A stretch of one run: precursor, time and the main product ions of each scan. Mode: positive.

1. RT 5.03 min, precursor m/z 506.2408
79.056 23
135.079 61
147.047 64
148.049 96
148.058 192
179.071 176
191.073 109
207.066 999
337.099 530
337.113 579
369.135 858
411.102 160
413.275 107

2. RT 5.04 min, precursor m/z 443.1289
179.075 59
263.106 144
291.104 101
295.216 25
309.070 52
321.074 106
347.109 83
350.105 359
351.112 401
383.151 87
399.136 999
399.171 207

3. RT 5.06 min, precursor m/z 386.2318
95.084 21
176.070 113
191.054 176
206.084 575
386.233 999

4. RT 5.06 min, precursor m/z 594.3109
46.067 73
46.074 44
155.065 54
173.083 128
241.109 168
259.113 35
259.123 104
383.112 42
463.219 326
594.305 999

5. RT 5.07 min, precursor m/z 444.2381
73.030 27
157.104 117
205.049 45
219.079 139
231.078 47
352.118 234
400.135 999
444.241 329

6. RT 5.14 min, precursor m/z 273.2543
46.070 999
67.057 152
81.073 523
91.053 101
95.085 542
105.067 108
107.086 109
175.147 280
193.168 368

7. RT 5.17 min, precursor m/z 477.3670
250.180 999
251.105 25
269.195 105
459.237 69

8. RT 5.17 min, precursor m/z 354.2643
80.052 390
131.047 999
155.100 543
250.172 690

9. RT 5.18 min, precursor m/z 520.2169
131.050 458
132.058 184
161.060 999
163.037 239
181.048 215
190.071 147
191.067 258
192.078 499
193.086 853
209.081 270
247.058 294
281.061 269
282.052 426
291.104 455
294.133 183
322.122 192
323.117 384
323.138 240
351.089 200
383.134 313
401.124 428
485.191 235

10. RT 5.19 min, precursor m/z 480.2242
131.050 50
161.061 28
162.069 195
205.050 126
297.076 999
311.094 39
329.101 538
332.220 120

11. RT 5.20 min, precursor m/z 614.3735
81.071 54
105.073 801
121.062 463
175.143 159
228.195 999
336.243 110
336.260 220
357.070 454
597.384 441

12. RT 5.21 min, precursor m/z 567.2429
369.146 77
567.244 999

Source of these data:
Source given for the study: unidentified soil organisms
Mass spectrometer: TripleTOF 5600
Material: soil
Method: positive mode, TripleTOF 5600
Study: Nitrogen deposition soil samples
